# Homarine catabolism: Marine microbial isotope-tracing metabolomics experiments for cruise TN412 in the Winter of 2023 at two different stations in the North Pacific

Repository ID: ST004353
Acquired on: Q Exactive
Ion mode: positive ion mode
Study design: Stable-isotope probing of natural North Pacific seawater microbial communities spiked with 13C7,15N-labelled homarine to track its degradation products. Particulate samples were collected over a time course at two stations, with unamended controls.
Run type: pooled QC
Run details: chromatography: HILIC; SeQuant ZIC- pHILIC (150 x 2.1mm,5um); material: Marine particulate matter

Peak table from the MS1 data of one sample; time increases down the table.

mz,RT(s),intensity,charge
392.288,187,4.2e4,-
429.279,187,3.7e4,-
167.154,187,3.6e4,-
151.012,187,3.1e4,-
162.113,187,2.4e4,-
112.062,188,4.8e4,-
216.095,188,3.2e4,-
193.095,188,3.0e4,-
217.089,188,2.4e4,-
166.061,189,4.3e4,-
163.075,189,2.5e4,-
112.420,189,4.9e4,-
122.097,189,3.1e4,-
187.144,189,2.7e4,-
159.031,189,2.4e4,-
178.873,190,3.3e4,-
77.039,190,2.6e4,-
112.076,191,9.2e4,-
84.081,191,4.0e4,-
65.027,191,2.6e4,-
199.169,192,3.4e4,-
164.136,192,3.1e4,-
141.113,192,2.9e4,-
708.511,192,2.7e4,-
149.100,193,1.1e5,-
181.107,193,7.2e4,-
233.112,193,3.4e4,-
155.118,194,7.7e4,-
279.159,194,3.5e4,-
298.150,194,2.6e4,-
208.170,194,2.5e4,-
96.081,195,9.5e4,-
292.139,195,3.6e4,-
111.044,195,3.0e4,-
96.928,195,2.6e4,-
64.017,196,3.5e4,-
415.211,196,2.5e4,-
146.926,196,2.5e4,-
239.149,198,3.5e4,-
200.894,198,2.8e4,-
231.251,199,5.8e4,-
212.033,199,2.8e4,-
281.179,200,4.6e4,-
215.088,200,3.3e4,-
400.992,200,3.1e4,-
338.181,200,2.7e4,-
92.058,201,2.8e4,-
77.039,201,2.6e4,-
113.110,202,2.3e5,-
126.066,202,3.9e4,-
244.264,202,2.8e4,-
352.072,202,2.5e4,-
104.037,202,2.4e4,-
235.118,203,1.4e5,-
112.087,203,7.3e4,-
474.201,203,3.8e4,-
279.159,203,3.0e4,-
302.196,203,2.7e4,-
233.112,203,2.5e4,-
153.139,204,3.8e4,-
173.081,205,1.8e5,-
111.044,205,4.3e4,-
168.069,205,3.5e4,-
153.091,205,3.1e4,-
110.061,205,2.6e4,-
340.348,205,2.5e4,-
252.144,206,1.5e5,-
87.056,207,5.9e4,-
155.070,207,4.9e4,-
158.081,207,2.4e4,-
139.988,208,2.7e4,-
110.072,209,4.0e4,-
109.076,209,2.7e4,-
174.084,209,2.4e4,-
134.081,210,2.4e5,-
65.027,210,2.6e4,-
81.045,211,1.2e5,-
174.113,211,4.8e4,-
149.117,211,2.5e4,-
125.096,212,2.8e4,-
195.088,212,2.7e4,-
432.238,212,2.6e4,-
122.097,212,2.6e4,-
146.926,212,2.4e4,-
112.200,213,3.4e4,-
708.512,213,2.8e4,-
90.092,214,1.1e5,-
184.920,214,3.6e4,-
112.143,214,2.4e4,-
233.186,215,4.7e4,-
126.092,215,4.2e4,-
96.045,215,3.8e4,-
157.097,215,3.1e4,-
163.076,215,2.9e4,-
91.051,215,2.5e4,-
352.072,216,3.3e4,-
112.421,217,6.2e4,-
171.138,217,3.1e4,-
97.093,217,2.9e4,-
230.140,217,2.6e4,-
106.087,218,1.9e5,-
96.081,218,1.0e5,-
88.051,218,3.0e4,-
216.096,218,2.5e4,-
112.087,219,5.4e4,-
112.002,219,3.0e4,-
114.113,219,2.9e4,-
193.095,219,2.4e4,-
236.073,220,2.6e4,-
108.081,221,2.5e4,-
314.180,222,3.4e4,-
138.055,222,3.0e4,-
162.112,223,5.8e4,-
124.112,223,3.8e4,-
84.081,223,2.9e4,-
312.202,224,4.2e4,-
239.149,224,4.0e4,-
65.027,224,2.5e4,-
99.045,225,6.2e4,-
339.088,225,2.6e4,-
89.035,226,3.2e4,-
112.144,226,2.8e4,-
235.081,226,2.6e4,-
112.081,226,2.4e4,-
249.133,226,1.2e5,-
73.077,226,3.6e4,-
355.369,226,3.5e4,-
114.128,226,3.3e4,-
112.077,226,3.0e4,-
202.217,226,2.9e4,-
125.090,227,3.3e4,-
67.055,228,8.2e4,-
474.201,228,2.8e4,-
266.866,229,2.8e4,-
172.097,230,5.1e4,-
460.269,230,3.3e4,-
160.097,231,6.4e4,-
350.918,231,2.5e4,-
199.181,232,2.8e4,-
318.028,232,2.6e4,-
157.097,232,2.6e4,-
132.102,233,7.8e4,-
178.073,233,3.5e4,-
261.121,233,3.1e4,-
122.097,233,2.9e4,-
93.045,233,2.7e4,-
81.045,234,1.5e5,-
112.421,234,5.9e4,-
152.047,234,3.4e4,-
154.086,234,3.3e4,-
106.053,234,2.5e4,-
96.928,234,2.5e4,-
244.191,234,2.4e4,-
136.062,235,8.8e4,-
244.264,235,2.5e4,-
65.027,235,2.5e4,-
161.129,236,1.3e5,-
86.097,236,8.8e4,-
69.045,236,3.7e4,-
230.140,236,3.2e4,-
112.051,236,2.6e4,-
116.071,237,1.4e5,-
132.102,237,1.1e5,-
139.988,237,3.6e4,-
253.113,237,3.2e4,-
332.162,237,3.0e4,-
100.076,238,1.7e5,-
203.139,238,3.7e4,-
135.102,238,3.7e4,-
109.102,238,3.5e4,-
112.144,238,3.0e4,-
139.915,238,2.6e4,-
310.310,238,2.8e4,-
233.112,238,2.4e4,-
153.139,239,3.2e4,-
153.091,239,2.4e4,-
112.421,241,5.8e4,-
340.348,241,3.2e4,-
199.169,242,3.1e4,-
92.058,242,2.6e4,-
128.071,243,3.5e4,-
145.097,243,3.3e4,-
110.072,244,2.6e4,-
193.095,244,2.5e4,-
154.107,244,2.4e4,-
96.081,245,9.4e4,-
155.034,245,4.7e4,-
189.123,245,4.4e4,-
114.113,245,2.7e4,-
460.269,245,2.4e4,-
398.994,246,2.3e4,-
111.044,247,3.7e4,-
112.076,247,2.9e4,-
239.149,247,2.8e4,-
216.171,248,4.7e4,-
77.039,248,2.5e4,-
88.051,248,2.5e4,-
235.081,249,3.0e4,-
215.088,249,3.0e4,-
85.077,249,2.7e4,-
